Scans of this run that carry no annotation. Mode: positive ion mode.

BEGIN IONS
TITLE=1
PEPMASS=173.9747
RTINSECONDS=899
84.959 999
159.970 563
155.973 506
132.958 467
149.942 410
150.013 393
150.970 336
167.969 301
160.967 297
100.945 240
113.962 236
151.986 218
136.030 214
111.985 205
129.991 205
141.953 192
143.998 188
108.918 175
94.072 170
131.932 170
125.978 157
142.954 157
83.951 148
123.993 148
113.062 140
109.096 135
118.921 135
128.019 131
166.985 131
102.021 126
137.963 126
166.963 126
110.990 122
122.947 122
124.965 118
97.968 113
END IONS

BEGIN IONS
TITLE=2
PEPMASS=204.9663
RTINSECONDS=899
84.961 999
158.985 558
180.984 523
162.972 376
89.962 372
159.970 318
125.987 271
133.992 256
198.996 225
128.952 213
163.939 194
131.971 186
154.991 166
113.964 159
161.969 155
145.925 143
200.927 139
181.950 135
99.953 116
100.947 116
191.992 116
177.880 105
178.972 105
180.960 105
203.034 105
196.993 93
88.953 89
102.968 89
125.966 89
152.982 85
170.998 85
173.990 85
186.953 85
200.003 85
128.932 81
135.966 81
END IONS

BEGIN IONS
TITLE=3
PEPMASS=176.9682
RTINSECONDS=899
134.955 999
152.967 548
159.967 248
84.960 213
150.952 209
141.960 202
131.975 163
115.978 126
91.054 106
128.952 104
168.956 104
153.957 99
133.925 93
150.975 92
79.021 91
118.943 77
142.969 75
119.054 72
116.979 71
113.961 69
133.987 66
155.973 62
136.948 59
135.950 58
92.900 56
140.951 56
120.938 54
132.965 54
102.948 52
160.989 50
74.935 47
135.037 47
151.941 47
169.956 46
126.973 45
91.946 42
END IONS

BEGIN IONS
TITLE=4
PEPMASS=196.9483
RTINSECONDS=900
173.985 999
155.974 773
150.969 234
174.986 163
111.984 154
129.995 154
152.964 145
154.966 138
175.981 137
90.948 129
134.956 129
132.958 119
156.979 111
157.976 101
133.957 96
171.985 80
178.947 71
191.989 70
97.971 69
112.980 69
142.954 67
159.971 66
172.978 58
109.987 56
100.943 54
135.950 54
83.931 53
174.964 53
158.961 50
136.091 49
190.988 47
131.948 44
136.869 44
177.947 44
END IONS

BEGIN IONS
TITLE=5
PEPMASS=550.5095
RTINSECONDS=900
526.995 999
538.498 988
539.004 263
539.503 200
527.493 193
115.960 151
526.001 112
133.969 84
528.005 77
537.507 75
453.944 55
95.012 51
548.513 49
341.939 48
540.511 44
74.935 43
526.441 43
461.324 42
113.964 41
528.986 41
END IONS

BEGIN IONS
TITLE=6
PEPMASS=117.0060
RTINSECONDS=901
114.966 999
97.968 931
117.006 742
113.963 699
90.949 626
74.939 594
104.011 431
106.000 431
105.936 384
99.948 373
108.958 368
97.989 316
100.944 284
104.980 268
79.021 247
91.949 242
112.956 216
94.945 200
103.018 195
106.021 189
103.953 184
75.949 173
91.999 168
92.947 168
104.948 168
END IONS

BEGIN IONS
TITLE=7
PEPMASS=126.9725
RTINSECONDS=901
84.960 999
116.971 451
117.008 356
102.946 265
90.948 178
123.991 165
102.972 146
126.969 138
113.965 135
118.949 102
115.966 100
118.969 100
106.001 97
114.963 92
108.959 88
99.936 85
117.975 85
102.918 78
112.943 75
103.953 73
84.052 67
114.002 65
115.946 62
125.083 55
120.979 53
78.016 52
96.989 52
112.957 52
118.007 52
74.936 50
79.024 50
119.960 50
124.964 48
107.944 47
125.067 47
91.948 45
END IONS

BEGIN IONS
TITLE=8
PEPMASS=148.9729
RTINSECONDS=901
126.971 999
140.951 732
123.993 524
108.962 451
144.981 328
97.970 311
131.976 294
123.963 214
90.948 160
116.006 150
138.958 130
130.008 127
114.975 124
90.990 120
131.005 117
122.019 114
130.052 114
141.959 110
122.966 107
128.018 107
130.089 100
85.912 97
99.931 90
103.952 90
135.927 87
117.954 84
129.980 84
145.970 80
147.021 80
112.942 74
124.972 74
128.949 74
100.942 70
137.964 70
113.967 67
133.959 67
END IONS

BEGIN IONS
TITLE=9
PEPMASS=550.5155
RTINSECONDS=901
526.992 999
527.495 330
527.992 252
133.969 184
526.495 104
525.997 100
115.961 86
537.007 76
470.981 73
247.936 63
340.927 54
184.954 51
451.947 49
319.934 47
517.977 47
523.964 47
227.921 46
246.924 45
528.981 43
301.936 42
295.338 41
476.499 41
END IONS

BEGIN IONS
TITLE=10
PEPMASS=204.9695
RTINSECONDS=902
84.961 999
180.984 575
181.951 489
162.974 472
158.985 431
163.940 373
163.106 250
141.961 240
177.982 233
136.954 205
158.968 202
131.979 195
143.999 178
89.967 168
120.959 164
125.033 164
100.866 154
125.987 154
162.008 154
143.953 150
117.981 137
199.012 133
203.085 133
156.187 123
151.918 120
186.952 120
136.983 116
137.001 116
181.163 116
174.907 113
179.879 113
84.044 110
122.111 103
133.990 103
134.977 103
160.017 103
END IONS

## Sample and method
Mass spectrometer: maXis
Sample: run type: pooled QC
Title: CalTech murine model autism study
